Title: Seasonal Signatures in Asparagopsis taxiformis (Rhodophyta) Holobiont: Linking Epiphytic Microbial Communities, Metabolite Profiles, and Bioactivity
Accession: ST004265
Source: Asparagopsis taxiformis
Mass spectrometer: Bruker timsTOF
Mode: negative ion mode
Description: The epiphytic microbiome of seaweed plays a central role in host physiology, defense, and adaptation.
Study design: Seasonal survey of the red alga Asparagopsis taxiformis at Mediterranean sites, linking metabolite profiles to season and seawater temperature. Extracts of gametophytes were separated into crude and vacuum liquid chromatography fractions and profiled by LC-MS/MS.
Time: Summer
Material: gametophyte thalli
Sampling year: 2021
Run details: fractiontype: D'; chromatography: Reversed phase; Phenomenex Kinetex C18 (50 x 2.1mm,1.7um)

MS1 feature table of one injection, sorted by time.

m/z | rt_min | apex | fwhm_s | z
359.1583 | 9.83 | 2.7e3 | 11 | -
361.1568 | 9.83 | 2.6e3 | 15 | -
304.2655 | 9.83 | 2.5e3 | 8 | -
528.2687 | 9.83 | 2.4e3 | 8 | -
435.2962 | 9.83 | 2.2e3 | 98 | -
423.4201 | 9.83 | 2.0e3 | 79 | -
325.0096 | 9.83 | 1.7e3 | 11 | -
681.2962 | 9.86 | 6.1e3 | 6 | -
808.2779 | 9.86 | 4.0e3 | 55 | -
625.5038 | 9.86 | 1.8e3 | 34 | -
656.2958 | 9.89 | 1.8e3 | 9 | -
341.2230 | 9.92 | 4.7e3 | 7 | -
323.2585 | 9.92 | 4.7e3 | 7 | -
794.8405 | 9.92 | 4.6e3 | 9 | -
830.8154 | 9.92 | 4.2e3 | 9 | -
351.2511 | 9.92 | 4.2e3 | 9 | -
283.5440 | 9.92 | 4.2e3 | 7 | -
283.4780 | 9.92 | 4.0e3 | 7 | -
283.6628 | 9.92 | 3.9e3 | 7 | -
832.8136 | 9.92 | 3.5e3 | 7 | -
792.8418 | 9.92 | 3.4e3 | 7 | -
796.8373 | 9.92 | 3.2e3 | 7 | -
379.2510 | 9.92 | 3.1e3 | 7 | -
284.1823 | 9.92 | 3.1e3 | 7 | -
284.0038 | 9.92 | 3.0e3 | 7 | -
489.1985 | 9.92 | 3.0e3 | 11 | -
442.2645 | 9.92 | 2.9e3 | 79 | -
523.3458 | 9.92 | 2.9e3 | 17 | -
491.1972 | 9.92 | 2.8e3 | 15 | -
691.5348 | 9.92 | 2.7e3 | 9 | -
828.8175 | 9.92 | 2.7e3 | 7 | -
383.2435 | 9.92 | 2.5e3 | 7 | -
381.3369 | 9.92 | 2.0e3 | 34 | -
199.0974 | 9.92 | 2.0e3 | 24 | -
840.8444 | 9.92 | 1.9e3 | 7 | -
810.2761 | 9.92 | 1.6e3 | 38 | -
633.2858 | 9.92 | 1.3e3 | 19 | -
217.1081 | 9.92 | 1.3e3 | 11 | -
631.2899 | 9.92 | 1.3e3 | 13 | -
621.4796 | 9.92 | 1.2e3 | 11 | -
809.2815 | 9.96 | 1.8e3 | 32 | -
715.5752 | 9.96 | 1.5e3 | 11 | -
716.3002 | 9.96 | 1.3e3 | 15 | -
717.6057 | 9.99 | 1.4e3 | 21 | -
505.0906 | 10.02 | 6.7e3 | 9 | -
469.1143 | 10.02 | 6.7e3 | 9 | -
507.0887 | 10.02 | 4.5e3 | 11 | -
467.1162 | 10.02 | 3.4e3 | 9 | -
503.0935 | 10.02 | 3.2e3 | 13 | -
463.3425 | 10.02 | 2.8e3 | 8 | -
239.0600 | 10.02 | 2.7e3 | 13 | -
580.4941 | 10.02 | 2.1e3 | 11 | -
476.3380 | 10.02 | 2.0e3 | 11 | -
771.4400 | 10.02 | 1.9e3 | 15 | -
570.4654 | 10.02 | 1.9e3 | 11 | -
457.2583 | 10.02 | 1.7e3 | 39 | -
569.2812 | 10.02 | 1.3e3 | 15 | -
773.4383 | 10.05 | 2.2e3 | 15 | -
165.0408 | 10.05 | 1.8e3 | 13 | -
463.2728 | 10.05 | 1.2e3 | 15 | -
326.2703 | 10.08 | 3.3e3 | 11 | -
295.2277 | 10.08 | 2.4e3 | 26 | -
457.3317 | 10.08 | 2.2e3 | 11 | -
594.5102 | 10.08 | 2.1e3 | 9 | -
343.2671 | 10.11 | 4.5e3 | 77 | -
425.3063 | 10.11 | 3.7e3 | 8 | -
406.2879 | 10.11 | 3.5e3 | 70 | -
313.0787 | 10.11 | 2.5e3 | 17 | -
697.6519 | 10.11 | 2.4e3 | 17 | -
421.2807 | 10.11 | 2.0e3 | 126 | -
258.8430 | 10.11 | 1.4e3 | 26 | -
423.2603 | 10.14 | 5.6e3 | 9 | -
963.6246 | 10.14 | 5.0e3 | 19 | 1
493.3896 | 10.14 | 4.6e3 | 9 | -
437.2754 | 10.14 | 4.2e3 | 11 | -
917.6168 | 10.14 | 2.1e3 | 15 | -
517.2623 | 10.14 | 1.8e3 | 17 | -
403.2026 | 10.14 | 1.8e3 | 15 | -
413.2313 | 10.14 | 1.7e3 | 13 | -
835.5552 | 10.14 | 1.5e3 | 30 | -
953.5954 | 10.17 | 6.7e3 | 23 | 1
734.3080 | 10.17 | 5.6e3 | 11 | -
648.2466 | 10.17 | 1.7e3 | 9 | -
405.2002 | 10.17 | 1.3e3 | 9 | -
465.3066 | 10.21 | 4.8e3 | 86 | 1
555.2661 | 10.21 | 3.5e3 | 123 | -
626.2694 | 10.21 | 3.1e3 | 13 | -
489.3802 | 10.21 | 1.5e3 | 24 | -
684.2927 | 10.21 | 1.1e3 | 9 | -
456.2711 | 10.24 | 3.1e3 | 21 | -
524.3405 | 10.24 | 3.0e3 | 8 | -
945.2482 | 10.24 | 2.3e3 | 9 | -
943.2483 | 10.24 | 2.2e3 | 8 | -
909.2726 | 10.24 | 2.1e3 | 11 | -
907.2737 | 10.24 | 2.0e3 | 9 | -
665.4872 | 10.24 | 1.4e3 | 32 | -
654.9639 | 10.27 | 2.3e3 | 8 | -
475.3445 | 10.27 | 1.8e3 | 26 | -
708.4059 | 10.27 | 1.5e3 | 41 | -
523.3919 | 10.30 | 3.8e3 | 106 | -
